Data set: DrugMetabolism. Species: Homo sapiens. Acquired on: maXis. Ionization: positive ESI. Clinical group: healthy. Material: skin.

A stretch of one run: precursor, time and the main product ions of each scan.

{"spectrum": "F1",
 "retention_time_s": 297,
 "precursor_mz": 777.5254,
 "mz_array": [355.2820,356.2850,357.2880,389.1672,445.2330,446.2381,447.2402,775.4655],
 "intensity_array": [82,18,3,3,100,23,4,1]}

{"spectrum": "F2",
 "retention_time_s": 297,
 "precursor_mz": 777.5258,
 "mz_array": [131.0640,161.1163,177.1143,179.0692,315.1016,321.2368,355.2824,356.2848,357.2881,389.1682,399.3231,435.3436,445.2335,446.2356,447.2387,708.4995,773.5225,773.5708,775.5055,777.5233],
 "intensity_array": [1,1,1,1,2,1,77,18,3,2,1,2,100,21,4,1,1,1,3,1]}

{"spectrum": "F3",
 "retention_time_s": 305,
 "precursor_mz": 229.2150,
 "mz_array": [75.0382,83.0804,85.0963,89.0563,95.0802,97.0613,97.0944,99.1074,103.0735,107.0668,107.0795,111.0739,115.0720,117.0853,121.0782,125.0919,131.1053,139.1077,145.1226,168.1419,191.1724,229.2159],
 "intensity_array": [3,12,10,7,5,5,5,3,9,3,3,5,5,5,4,6,5,5,3,5,5,100]}

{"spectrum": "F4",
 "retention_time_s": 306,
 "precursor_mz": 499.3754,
 "mz_array": [117.0884,203.1246,204.1286,283.1720,295.2274,313.2660,343.2247,353.2328,359.2453,382.2869,413.3023,461.3477,479.3926,480.4231,482.3823,491.2582,496.3376,496.4186,496.5667,497.2646,497.3629,499.3743],
 "intensity_array": [1,2,2,4,2,1,2,1,2,2,2,2,7,2,2,2,3,2,2,2,34,100]}

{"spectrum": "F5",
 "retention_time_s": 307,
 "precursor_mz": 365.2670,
 "mz_array": [119.0854,127.0734,148.1187,151.1412,156.0255,217.0349,219.0991,227.0658,251.0544,263.1991,304.2343,308.2593,315.1678,321.1384,324.3094,326.0837,329.2290,345.2858,348.3253,349.2512,363.2809,365.2668],
 "intensity_array": [7,7,7,5,6,8,7,8,8,6,6,6,10,7,9,6,7,7,6,7,12,100]}

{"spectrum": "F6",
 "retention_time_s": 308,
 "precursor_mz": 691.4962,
 "mz_array": [147.0428,159.1084,161.1157,223.0980,255.1300,351.2325,365.1347,365.2164,365.2719,406.3643,451.2765,473.3002,644.2511,646.4515,687.4833,688.4529,689.3764,689.4190,689.4664,689.6601,689.9006,691.4963],
 "intensity_array": [1,2,2,2,2,2,2,1,2,2,2,2,2,2,3,3,2,7,7,2,2,100]}

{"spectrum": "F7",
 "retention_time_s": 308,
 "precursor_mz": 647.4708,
 "mz_array": [89.0546,133.0839,217.0924,233.2014,236.9488,254.9476,262.1288,263.1135,271.1844,319.2308,325.7069,337.1047,338.1071,365.1388,412.3369,441.3099,588.3589,644.3956,645.4039,645.4480,645.5084,647.4702],
 "intensity_array": [2,2,3,2,2,2,2,2,2,3,2,42,7,4,2,2,3,4,7,8,2,100]}

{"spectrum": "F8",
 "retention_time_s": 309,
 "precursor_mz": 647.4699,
 "mz_array": [103.0645,163.0781,175.1491,195.0668,236.9469,287.6904,333.1811,337.1042,338.1074,395.3541,400.7454,469.3611,482.3376,510.1614,574.3887,586.9653,598.3906,627.5072,644.4345,645.3965,645.4509,647.4698],
 "intensity_array": [1,2,2,1,1,2,2,25,7,2,2,2,2,2,1,1,2,1,3,5,5,100]}

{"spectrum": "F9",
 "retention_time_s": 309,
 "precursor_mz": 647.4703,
 "mz_array": [105.0672,189.1100,193.7713,249.1447,261.1113,319.2310,327.3055,337.1040,338.1075,338.6562,347.2591,366.1411,410.2634,439.3503,461.2601,487.2906,644.4224,644.4569,645.3962,645.4517,645.4860,647.4709],
 "intensity_array": [1,1,1,1,1,1,1,16,4,1,1,1,1,1,1,1,1,1,8,4,3,100]}

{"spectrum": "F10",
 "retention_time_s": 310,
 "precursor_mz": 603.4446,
 "mz_array": [99.1083,177.1036,249.1370,265.0677,275.1622,293.1333,337.1114,344.1589,359.0422,365.1309,401.2373,422.6819,539.2455,546.3735,583.4908,592.7764,600.4156,600.5256,601.3135,601.3784,601.4248,603.4462],
 "intensity_array": [1,2,1,1,1,1,1,1,1,1,1,1,1,1,1,1,1,1,1,4,5,100]}

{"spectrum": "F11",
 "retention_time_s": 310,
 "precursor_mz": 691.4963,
 "mz_array": [191.1287,198.1327,207.1342,236.1450,259.0502,325.2119,365.1386,367.1347,375.2515,392.2160,523.1050,535.2991,549.3734,580.2970,600.3828,635.5541,649.3898,654.4431,688.3748,688.4363,689.4638,691.4974],
 "intensity_array": [1,2,2,2,1,1,3,2,2,3,1,2,1,1,1,1,1,2,2,4,3,100]}

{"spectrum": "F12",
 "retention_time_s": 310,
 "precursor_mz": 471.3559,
 "mz_array": [109.0600,125.0905,149.1237,177.1705,189.1089,209.1896,219.1482,259.2054,285.2486,383.3519,391.3399,409.3085,423.3415,425.3448,426.3448,453.3377,454.3410,455.3516,468.3041,469.3199,469.3510,471.3622],
 "intensity_array": [2,3,2,2,2,1,2,2,1,3,1,2,2,5,3,30,7,7,2,7,6,100]}

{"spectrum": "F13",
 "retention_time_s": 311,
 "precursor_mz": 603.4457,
 "mz_array": [237.2243,255.1330,255.1546,261.1042,267.1188,283.2583,284.2740,313.0955,327.1585,334.2041,353.2055,373.2262,411.3247,426.3725,570.4045,574.0132,600.0056,600.4367,601.3851,601.4326,601.9382,603.4440],
 "intensity_array": [1,1,1,1,2,1,1,1,3,1,1,1,1,1,1,1,1,2,3,3,1,100]}

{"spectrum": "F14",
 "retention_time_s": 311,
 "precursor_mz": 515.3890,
 "mz_array": [163.0684,166.0845,175.0819,246.1149,312.2500,327.2261,355.2480,397.2773,398.2726,399.2868,411.2159,411.2854,415.2802,439.2834,455.3115,457.3290,495.3612,497.3727,512.3419,513.3073,513.3563,515.3896],
 "intensity_array": [2,1,1,1,2,2,1,4,4,5,1,1,2,3,2,4,2,1,3,3,24,100]}

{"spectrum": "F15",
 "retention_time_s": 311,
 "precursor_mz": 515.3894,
 "mz_array": [98.0204,120.0854,229.2037,244.1761,277.1788,314.1769,372.2702,381.0470,397.2680,399.2766,399.3399,415.2887,455.3121,456.3169,457.3235,458.3225,481.3298,498.3601,509.3302,512.3387,513.3546,515.3911],
 "intensity_array": [1,1,1,2,1,1,1,1,2,2,1,2,3,1,1,1,1,1,1,1,19,100]}

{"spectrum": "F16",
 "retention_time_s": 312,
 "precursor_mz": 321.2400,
 "mz_array": [83.0808,93.0645,125.0936,135.1126,149.1285,161.1291,163.1062,165.0461,179.1294,191.1111,207.1443,235.1650,259.2157,261.1029,266.2579,277.2131,278.1437,305.1563,305.2447,319.2150,319.2560,321.2380],
 "intensity_array": [3,4,4,5,3,7,4,3,5,7,9,5,5,5,3,24,3,3,4,8,7,100]}

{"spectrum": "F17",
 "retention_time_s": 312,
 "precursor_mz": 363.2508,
 "mz_array": [99.1137,105.0298,123.1176,151.0910,183.1261,200.9899,202.1042,205.0821,215.1261,228.1770,229.1854,243.0930,243.1719,247.1286,252.2071,292.2188,304.1764,309.2017,322.8142,361.1401,361.1694,363.2473],
 "intensity_array": [3,2,3,4,3,2,2,2,2,3,2,3,3,3,2,3,2,3,2,3,2,100]}

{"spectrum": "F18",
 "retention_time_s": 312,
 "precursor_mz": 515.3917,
 "mz_array": [183.1012,185.0069,209.1222,217.1151,234.1404,250.1605,371.2599,397.2070,397.2732,411.2858,415.2803,429.2834,439.2789,455.3195,495.3495,497.3661,512.3118,512.3433,513.2560,513.3553,513.4276,515.3898],
 "intensity_array": [2,1,1,1,1,1,2,1,4,2,1,1,2,3,1,2,3,2,1,35,1,100]}

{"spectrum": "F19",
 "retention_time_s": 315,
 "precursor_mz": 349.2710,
 "mz_array": [89.0545,109.0622,125.0628,133.0845,151.0804,151.1067,153.1022,194.1111,236.9762,239.1392,240.1805,263.2302,271.0354,280.0821,289.1921,294.1835,295.1592,296.1656,347.1519,347.1800,349.2721],
 "intensity_array": [4,4,6,4,4,5,4,4,3,4,3,3,4,4,3,3,4,4,3,2,100]}

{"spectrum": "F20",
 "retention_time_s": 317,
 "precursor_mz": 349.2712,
 "mz_array": [107.0761,135.1157,147.0773,151.0950,221.1287,229.2021,237.1191,259.0939,285.0594,289.1928,303.2311,305.0493,307.0973,317.2846,333.2735,334.2697,347.2585,347.3326,349.2711],
 "intensity_array": [2,3,3,2,2,2,2,2,3,2,2,2,3,2,4,2,8,2,100]}

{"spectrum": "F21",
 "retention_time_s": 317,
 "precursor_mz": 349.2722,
 "mz_array": [81.0655,99.0731,143.0826,145.0964,153.0824,171.0980,171.1164,177.1266,239.1192,241.8802,267.0181,275.2001,305.2195,306.1913,347.1479,347.2621,349.2712],
 "intensity_array": [3,3,7,5,3,4,4,3,4,3,2,3,3,3,3,13,100]}

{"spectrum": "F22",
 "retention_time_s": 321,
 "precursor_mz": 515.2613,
 "mz_array": [160.1081,180.1096,208.1010,209.1122,213.1119,265.1331,267.0549,268.1827,303.1934,346.3609,371.2585,384.2774,397.2754,411.1473,415.2821,415.3111,416.2806,499.2487,499.3512,512.3335,513.3538,515.2615],
 "intensity_array": [6,6,6,6,7,5,5,6,5,5,11,6,6,5,6,5,6,5,6,14,100,92]}

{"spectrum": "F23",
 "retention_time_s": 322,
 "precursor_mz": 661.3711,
 "mz_array": [136.0395,139.0709,149.1238,293.2218,296.1561,309.2000,316.1143,335.1116,337.1041,338.1081,339.0952,347.2578,348.2645,426.2186,491.2104,657.4348,658.4335,658.4794,658.8741,659.3632,659.4136,659.4994],
 "intensity_array": [2,2,2,2,2,2,2,3,100,22,2,25,5,2,2,2,4,4,2,2,8,2]}

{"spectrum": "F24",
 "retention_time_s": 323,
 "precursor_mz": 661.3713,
 "mz_array": [94.0652,173.1318,184.9936,186.1254,221.1539,287.1650,335.2583,336.2631,337.1035,338.1098,339.1075,345.2069,347.2569,348.2632,359.2174,405.2932,483.4044,535.3364,607.5023,657.3863,658.4132,659.4501],
 "intensity_array": [1,1,1,2,2,1,3,1,100,18,1,1,22,3,2,1,1,1,1,1,1,5]}

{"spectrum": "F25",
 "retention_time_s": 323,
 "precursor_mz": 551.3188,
 "mz_array": [115.0666,206.1161,211.1031,220.1348,275.1534,298.3533,305.1782,311.2047,349.1632,449.2552,450.2586,450.9275,451.2676,477.2476,478.2476,483.3612,494.0294,495.2527,547.8445,549.2991,549.3757,551.3203],
 "intensity_array": [2,2,1,1,2,4,1,2,1,4,2,2,2,3,2,1,2,4,2,10,7,100]}

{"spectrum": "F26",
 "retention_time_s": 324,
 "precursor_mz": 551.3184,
 "mz_array": [99.1125,179.0702,181.1208,209.1230,211.1197,227.1209,235.1280,268.2115,298.3409,356.1938,450.2712,453.2756,477.2367,493.4225,531.4140,547.8972,548.3683,548.4086,548.6150,549.3034,549.3765,551.3186],
 "intensity_array": [2,2,3,3,2,3,3,3,2,2,3,4,2,4,3,2,5,4,2,17,10,100]}

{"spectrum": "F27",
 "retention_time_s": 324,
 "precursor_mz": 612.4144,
 "mz_array": [135.1161,186.1181,194.1209,227.1830,228.1354,234.1566,273.1894,283.2689,284.2664,317.1788,328.1772,329.2096,331.1616,347.2576,411.3754,438.3416,495.3451,601.4320,609.3411,609.4243,610.4558,612.4158],
 "intensity_array": [5,5,5,5,7,5,7,11,5,9,5,5,5,6,6,5,6,5,11,9,12,100]}

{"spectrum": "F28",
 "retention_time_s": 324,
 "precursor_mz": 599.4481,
 "mz_array": [97.0588,117.0853,133.0850,171.0662,186.1263,215.1412,239.1676,257.2289,275.1954,291.1218,291.2177,301.2073,332.2030,359.2166,483.3757,499.2323,505.3410,570.2097,581.4660,597.4134,597.5437,599.4485],
 "intensity_array": [2,8,3,3,3,3,5,3,3,3,3,3,3,4,3,3,3,3,3,7,3,100]}

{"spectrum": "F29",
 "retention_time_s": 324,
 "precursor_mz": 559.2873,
 "mz_array": [123.0350,133.0951,147.0912,153.0882,200.1150,219.2153,221.1004,225.1683,233.0730,263.1236,273.1687,275.1092,284.2420,291.0534,347.2503,365.1533,384.1937,539.4079,541.3925,556.4084,557.4068,559.2894],
 "intensity_array": [11,6,6,7,6,6,6,6,10,7,6,9,7,7,12,6,8,7,6,9,19,100]}

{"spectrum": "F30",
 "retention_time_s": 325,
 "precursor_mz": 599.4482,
 "mz_array": [83.0436,97.0936,117.0873,121.0970,153.0485,175.1293,186.1244,215.1412,233.1700,293.2474,319.3207,326.7010,331.2214,337.1091,368.3045,430.2872,457.3435,527.2471,596.4225,597.3790,597.4536,599.4462],
 "intensity_array": [6,6,14,6,6,17,27,13,9,6,7,6,10,6,8,7,11,9,15,19,12,100]}
